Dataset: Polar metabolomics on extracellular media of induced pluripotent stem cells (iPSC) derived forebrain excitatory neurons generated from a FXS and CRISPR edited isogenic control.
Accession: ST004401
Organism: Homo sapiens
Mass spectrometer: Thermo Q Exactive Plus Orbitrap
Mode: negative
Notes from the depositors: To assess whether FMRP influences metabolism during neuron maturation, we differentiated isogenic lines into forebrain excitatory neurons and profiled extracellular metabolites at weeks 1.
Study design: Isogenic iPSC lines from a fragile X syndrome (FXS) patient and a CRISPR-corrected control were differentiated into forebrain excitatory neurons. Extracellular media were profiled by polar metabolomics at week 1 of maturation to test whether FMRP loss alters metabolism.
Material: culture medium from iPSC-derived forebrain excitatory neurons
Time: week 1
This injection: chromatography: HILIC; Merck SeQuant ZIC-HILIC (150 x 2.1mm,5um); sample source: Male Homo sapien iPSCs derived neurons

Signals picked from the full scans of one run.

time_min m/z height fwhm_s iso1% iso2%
5.05 273.077 3.5e4 10 - -
5.05 367.107 3.2e4 16 - -
5.05 338.037 1.7e5 27 - -
5.07 235.121 2.2e5 126 15 -
5.07 164.080 2.0e5 9 - -
5.07 164.005 9.0e4 7 - -
5.07 267.066 9.0e4 20 - -
5.07 398.088 6.3e4 4 - -
5.07 254.105 6.1e4 30 - -
5.07 124.039 5.6e4 19 - -
5.07 281.116 5.3e4 34 - -
5.07 281.151 5.2e4 54 - -
5.07 223.109 3.8e4 20 - -
5.07 277.185 3.7e4 14 - -
5.07 235.134 3.3e4 24 - -
5.07 232.120 3.2e4 6 - -
5.09 192.066 2.7e5 29 - -
5.09 266.118 1.1e5 21 - -
5.09 515.107 7.0e4 14 - -
5.09 88.039 6.2e4 10 - -
5.09 353.115 5.8e4 26 - -
5.12 178.050 5.3e4 7 - -
5.12 156.066 4.1e4 6 - -
5.14 355.136 5.1e4 16 - -
5.14 166.017 4.9e4 9 - -
5.14 165.018 4.8e4 11 - -
5.17 215.105 4.9e4 10 - -
5.17 206.068 4.7e4 14 - -
5.17 279.100 3.4e4 24 - -
5.17 137.939 3.3e4 7 - -
5.19 329.049 1.3e5 17 - -
5.19 350.028 9.0e4 13 7 -
5.19 116.034 7.1e4 39 - -
5.19 136.998 4.7e4 9 - -
5.19 176.093 4.6e4 22 - -
5.19 310.029 3.9e4 14 - -
5.19 211.062 3.3e4 6 - -
5.19 322.093 3.2e4 11 - -
5.21 94.003 2.3e5 32 - -
5.21 172.097 1.7e5 23 - -
5.21 203.057 1.2e5 26 - -
5.21 146.024 9.4e4 213 - -
5.21 84.019 5.8e4 7 - -
5.21 141.020 5.5e4 20 - -
5.21 96.044 4.8e4 12 - -
5.21 153.066 4.4e4 6 - -
5.21 167.107 4.1e4 10 - -
5.24 108.032 1.2e5 34 - -
5.24 147.055 9.6e4 26 - -
5.24 139.014 8.6e4 131 - -
5.24 211.097 6.9e4 11 - -
5.24 186.041 6.7e4 13 - -
5.24 151.070 6.1e4 24 - -
5.24 194.905 5.9e4 14 - -
5.24 110.071 5.8e4 12 - -
5.24 198.042 5.2e4 7 - -
5.24 288.986 4.4e4 10 - -
5.24 122.966 4.0e4 13 - -
5.24 185.154 3.9e4 7 - -
5.24 283.095 3.9e4 14 - -
5.24 221.068 3.8e4 4 - -
5.24 136.039 3.5e4 6 - -
5.24 248.115 3.4e4 4 - -
5.24 299.127 3.1e4 4 - -
5.26 89.018 9.7e4 10 - -
5.26 248.150 7.5e4 17 - -
5.26 154.946 6.6e4 23 - -
5.26 168.049 6.0e4 33 - -
5.26 270.976 5.4e4 12 - -
5.29 94.040 1.2e5 33 - -
5.29 162.959 1.2e5 14 - -
5.29 71.012 8.4e4 23 - -
5.29 215.068 6.9e4 16 - -
5.29 141.030 6.4e4 20 - -
5.29 214.109 6.0e4 20 - -
5.29 139.061 5.5e4 12 - -
5.29 130.929 5.3e4 17 - -
5.29 125.071 4.5e4 13 - -
5.29 192.041 4.2e4 9 - -
5.31 187.041 2.6e5 12 16 -
5.31 172.957 1.8e5 23 - -
5.31 90.970 1.2e5 30 - -
5.31 206.046 7.6e4 20 - -
5.31 197.058 7.2e4 24 - -
5.31 106.043 6.6e4 7 - -
5.31 228.932 5.6e4 12 - -
5.31 199.081 5.4e4 14 - -
5.31 72.992 5.3e4 22 - -
5.31 168.077 4.9e4 16 - -
5.31 176.065 4.7e4 7 - -
5.31 293.116 3.2e4 4 - -
5.33 317.149 9.5e4 8 10 -
5.33 121.059 7.1e4 32 - -
5.33 112.050 7.1e4 24 - -
5.33 174.041 6.3e4 27 - -
5.33 199.098 6.0e4 22 - -
5.33 186.067 5.9e4 27 - -
5.33 216.052 4.7e4 6 - -
5.33 190.081 3.5e4 12 - -
5.33 314.123 3.0e4 12 - -
5.36 142.050 9.5e4 189 - -
5.36 100.984 7.4e4 33 - -
5.36 182.056 6.5e4 9 - -
5.36 217.084 5.8e4 16 - -
5.36 168.041 5.7e4 6 - -
5.36 123.038 5.5e4 6 - -
5.36 124.014 5.4e4 13 - -
5.36 163.039 5.2e4 19 - -
5.36 127.014 5.1e4 16 - -
5.36 280.096 5.0e4 14 - -
5.36 103.998 4.9e4 19 - -
5.36 129.045 4.8e4 6 - -
5.36 211.097 4.4e4 16 - -
5.36 99.055 4.2e4 7 - -
5.36 233.104 3.9e4 4 - -
5.36 292.096 3.0e4 7 - -
5.38 283.164 1.0e5 7 9 -
5.38 96.976 5.5e4 36 - -
5.38 215.140 4.4e4 10 - -
5.41 215.064 1.2e5 6 - -
5.41 131.060 6.0e4 24 - -
5.41 113.023 4.7e4 17 - -
5.41 136.998 4.0e4 9 - -
5.43 103.039 1.3e5 21 - -
5.43 187.098 7.4e4 19 - -
5.43 238.073 5.9e4 79 - -
5.43 151.039 5.5e4 24 - -
5.43 390.168 5.5e4 4 - -
5.43 192.089 4.2e4 10 - -
5.43 273.076 3.5e4 9 - -
5.43 279.112 3.2e4 4 - -
5.43 365.038 4.0e4 7 - -
5.45 122.071 1.2e5 32 - -
5.45 267.100 8.7e4 17 - -
5.45 206.068 5.2e4 6 - -
5.45 163.070 4.5e4 7 - -
5.45 219.077 4.2e4 6 - -
5.46 299.066 9.5e4 9 - -
5.46 426.135 3.4e4 7 - -
5.48 163.112 6.1e4 7 - -
5.48 519.155 5.8e4 6 - -
5.48 157.086 4.5e4 6 - -
5.48 94.037 3.8e4 7 - -
5.48 244.897 3.3e4 4 - -
5.48 298.106 3.3e4 4 - -
5.48 499.168 1.1e5 14 - -
5.48 411.057 9.1e4 7 14 -
5.50 158.081 7.0e4 33 - -
5.50 112.003 3.6e4 6 - -
5.52 530.239 8.7e4 6 - -
5.52 186.041 7.0e4 13 - -
5.52 88.039 6.6e4 21 - -
5.52 160.070 6.2e4 21 - -
5.52 208.072 5.8e4 6 - -
5.52 168.041 5.7e4 7 - -
5.52 141.030 5.5e4 9 - -
5.52 221.068 4.9e4 4 - -
5.52 110.071 3.7e4 7 - -
5.52 170.081 3.5e4 6 - -
5.52 93.027 3.3e4 10 - -
5.55 130.081 8.4e4 13 - -
5.55 154.086 5.7e4 19 - -
5.55 221.104 4.0e4 4 - -
5.55 337.017 6.8e4 10 - -
5.57 102.055 9.4e4 72 - -
5.57 103.998 5.4e4 11 - -
5.57 123.901 5.3e4 9 - -
5.60 185.111 1.3e5 10 - -
5.60 130.929 4.7e4 6 - -
5.60 228.205 3.6e4 4 - -
5.62 93.970 8.0e4 6 - -
5.62 241.091 6.6e4 3 - -
5.64 99.019 2.7e5 8 - -
5.64 146.054 2.3e5 7 - -
5.64 134.071 2.1e5 11 - -
5.64 228.089 2.0e5 3 - -
5.64 299.092 1.4e5 20 - -
5.64 223.074 1.4e5 6 - -
5.64 136.005 1.1e5 7 - -
5.64 163.112 7.2e4 7 - -
5.65 434.172 2.9e5 16 - -
5.65 237.039 1.2e5 4 - -
5.65 260.077 7.1e4 7 - -
5.67 165.077 2.5e5 7 - -
5.67 164.082 2.1e5 34 - -
5.67 76.003 1.6e5 7 - -
5.67 243.099 1.4e5 6 - -
5.67 98.035 1.3e5 7 - -
5.67 193.065 1.1e5 10 - -
5.67 95.979 7.9e4 46 - -
5.67 449.183 6.1e4 8 - -
5.71 222.077 1.4e5 6 - -
5.71 93.970 1.1e5 8 - -
5.71 241.092 9.2e4 17 - -
5.74 97.162 1.2e5 13 - -
5.74 240.084 9.8e4 14 - -
5.74 473.174 7.7e4 10 - -
5.76 106.980 2.3e5 20 - -
5.76 293.049 1.3e5 9 - -
5.76 277.071 7.7e4 23 - -
5.76 87.089 5.2e4 10 - -
5.76 237.054 2.8e5 14 - -
5.76 240.098 1.8e5 20 - -
5.76 235.327 7.4e4 10 - -
5.78 81.950 8.4e4 8 - -
5.79 449.183 7.9e4 8 - -
5.81 479.189 6.0e4 4 - -
5.81 317.102 8.7e4 4 - -
5.81 401.162 5.2e4 10 - -
5.83 228.089 2.7e5 4 - -
5.83 135.030 2.5e5 4 - -
5.83 188.093 1.8e5 31 - -
5.83 242.105 1.8e5 4 - -
5.83 255.100 1.7e5 4 - -
5.83 251.071 1.6e5 16 - -
5.83 253.086 1.6e5 13 - -
5.83 178.061 1.6e5 8 - -
5.83 229.084 1.5e5 8 - -
5.83 241.085 1.5e5 10 - -
5.83 223.073 1.3e5 7 - -
5.83 252.100 1.2e5 7 - -
5.83 243.099 1.2e5 5 - -
5.83 251.105 1.1e5 6 - -
5.83 230.068 1.0e5 6 - -
5.83 269.116 9.7e4 7 - -
5.83 282.110 7.4e4 7 - -
5.85 130.073 2.4e5 6 - -
5.85 224.094 1.4e5 4 - -
5.88 130.134 1.9e5 11 - -
5.88 97.162 7.8e4 10 - -
5.90 135.944 8.9e4 73 - -
5.90 281.249 8.8e4 67 - -
5.90 97.003 7.1e4 7 - -
5.91 530.291 3.6e4 13 - -
5.93 162.055 5.8e4 37 - -
5.93 96.968 4.2e4 16 - -
5.93 548.196 2.3e5 11 - -
5.95 100.039 1.6e5 30 - -
5.95 152.045 1.1e5 7 - -
5.95 79.956 1.0e5 11 - -
5.95 147.044 9.0e4 20 - -
5.95 182.963 7.4e4 109 - -
5.95 180.033 6.8e4 17 - -
5.95 115.058 5.3e4 16 - -
5.95 144.066 5.3e4 16 - -
5.95 84.019 4.7e4 10 - -
5.95 94.037 4.3e4 7 - -
5.95 550.192 3.2e4 3 - -
5.95 337.017 5.3e4 14 - -
5.97 757.254 9.5e4 10 - -
5.97 204.079 9.2e4 17 - -
5.97 159.092 8.7e4 10 - -
5.97 236.971 7.5e4 8 - -
5.97 118.050 6.9e4 17 - -
5.97 513.147 5.5e4 13 - -
5.97 196.072 5.3e4 6 - -
5.97 310.097 4.9e4 11 - -
5.97 549.199 4.8e4 11 - -
6.00 154.057 1.3e5 14 - -
6.00 130.101 1.1e5 4 - -
6.00 156.066 5.4e4 11 - -
6.00 579.208 3.0e4 13 - -
6.02 448.180 2.3e5 17 - -
6.02 603.235 2.2e5 10 28 7
6.02 142.065 1.2e5 19 - -
6.02 419.043 5.1e4 8 - -
6.02 237.211 4.9e4 6 - -
6.02 223.108 3.5e4 5 - -
6.02 277.013 3.4e4 13 - -
6.04 117.020 1.5e5 7 - -
6.04 203.092 1.5e5 9 - -
6.04 157.076 6.5e4 20 - -
6.04 264.100 5.8e4 11 - -
6.04 723.245 5.5e4 7 - -
6.04 151.039 5.2e4 24 - -
6.04 367.062 4.5e4 17 - -
6.04 176.002 4.4e4 9 - -
6.04 415.175 4.2e4 16 - -
6.04 383.056 4.1e4 20 - -
6.04 489.035 4.0e4 13 - -
6.04 265.084 3.9e4 6 - -
6.04 263.105 3.8e4 6 - -
6.04 241.120 3.6e4 4 - -
6.04 176.065 3.5e4 6 - -
6.04 281.116 3.4e4 33 - -
6.04 690.240 3.3e4 10 - -
6.05 464.167 1.1e5 9 10 -
6.07 115.029 8.7e4 30 - -
6.07 407.173 4.9e4 9 - -
6.07 261.088 4.7e4 19 - -
6.07 226.068 4.6e4 17 - -
6.07 119.035 4.3e4 6 - -
6.07 217.061 4.3e4 7 - -
6.07 268.095 4.2e4 10 - -
6.07 250.085 3.8e4 22 - -
6.07 245.093 3.4e4 13 - -
6.07 252.089 3.2e4 6 - -
6.07 689.236 7.7e4 10 - -
6.07 674.252 3.7e4 10 34 -
6.09 429.155 2.4e5 9 23 -
6.09 341.120 1.2e5 14 8 -
6.09 485.146 4.2e4 16 - -
6.10 414.171 9.7e4 13 - -
6.10 295.050 3.2e4 9 - -
6.12 146.045 1.5e5 16 - -
6.12 365.136 1.3e5 13 20 -
6.12 538.206 8.2e4 10 31 -
6.12 377.048 5.6e4 9 25 -
6.12 124.990 4.9e4 10 - -
6.12 170.081 4.9e4 9 - -
6.12 233.057 3.6e4 12 - -
6.12 416.098 6.7e4 17 - -
6.12 655.228 3.3e4 10 37 -
6.12 504.197 3.0e4 12 - -
6.14 117.020 1.9e5 13 - -
6.14 158.060 1.7e5 26 - -
6.14 176.082 1.1e5 47 - -
6.14 172.070 9.7e4 30 - -
6.14 108.032 8.3e4 46 - -
6.14 267.100 7.8e4 4 - -
6.14 257.116 7.6e4 13 - -
6.14 126.019 7.4e4 29 - -
6.14 144.019 6.9e4 45 - -
6.14 116.034 6.7e4 27 - -
6.14 160.070 6.4e4 19 - -
6.14 174.055 6.3e4 33 - -
6.14 207.088 6.3e4 10 - -
6.14 219.088 6.2e4 16 - -
6.14 178.073 6.0e4 13 - -
6.14 288.060 5.9e4 12 - -
6.14 190.062 5.8e4 22 - -
6.14 136.014 5.5e4 20 - -
6.14 197.058 5.4e4 14 - -
6.14 215.023 5.1e4 13 - -
6.14 451.137 4.8e4 12 26 -
6.14 124.039 4.7e4 35 - -
6.14 214.109 4.6e4 12 - -
6.14 296.127 4.6e4 7 - -
6.14 157.086 4.4e4 9 - -
6.14 363.103 4.3e4 10 11 -
6.14 109.003 4.2e4 12 - -
6.14 90.932 3.3e4 9 - -
6.14 276.100 3.1e4 14 - -
6.16 96.055 1.7e5 45 - -
6.16 234.135 1.1e5 13 5 -
6.16 143.035 1.1e5 22 - -
6.16 265.057 1.0e5 13 7 -
6.16 98.035 9.3e4 39 - -
6.16 79.029 7.7e4 20 - -
6.16 115.050 6.7e4 35 - -
6.16 182.056 5.9e4 17 - -
6.16 95.060 5.4e4 35 - -
6.16 217.084 5.2e4 12 - -
6.16 174.041 5.0e4 22 - -
6.16 134.054 5.0e4 16 - -
6.16 84.027 5.0e4 25 - -
6.16 138.091 4.8e4 10 - -
6.16 153.066 4.6e4 7 - -
6.16 392.126 3.7e4 13 - -
6.16 136.039 3.5e4 7 - -
6.16 259.040 3.3e4 16 - -
6.19 144.045 2.1e5 43 - -
6.19 148.062 1.3e5 27 - -
6.19 205.073 1.2e5 22 - -
6.19 241.084 1.2e5 13 - -
6.19 93.044 1.1e5 17 - -
6.19 203.057 1.1e5 13 - -
6.19 182.046 1.0e5 40 - -
6.19 140.045 9.8e4 33 - -
6.19 104.024 9.8e4 14 - -
6.19 218.104 8.2e4 23 - -
6.19 215.093 7.7e4 72 - -
6.19 141.066 7.2e4 19 - -
6.19 106.036 6.6e4 19 - -
6.19 149.035 6.4e4 24 - -
6.19 244.084 6.1e4 24 - -
6.19 164.065 6.1e4 27 - -
6.19 122.054 6.0e4 27 - -
6.19 165.041 5.7e4 29 - -
6.19 192.077 5.6e4 10 - -
6.19 227.068 5.4e4 14 - -
6.19 220.084 5.3e4 11 - -
6.19 143.070 5.0e4 6 - -
6.19 226.084 4.6e4 13 - -
6.19 199.081 4.3e4 7 - -
6.19 256.095 4.3e4 10 - -
6.19 248.079 4.2e4 6 - -
6.19 206.068 4.1e4 19 - -
6.19 226.092 3.9e4 4 - -
6.19 125.071 3.9e4 9 - -
6.19 260.115 3.7e4 4 - -
6.19 204.052 3.6e4 6 - -
6.19 290.116 3.4e4 10 - -
6.19 221.067 3.0e4 13 - -
6.21 121.059 5.7e4 36 - -
6.21 94.971 4.7e4 17 - -
6.22 331.029 4.2e4 12 - -
6.24 299.066 6.6e4 19 - -
6.24 77.968 3.8e4 14 - -
6.26 125.034 2.9e5 57 - -
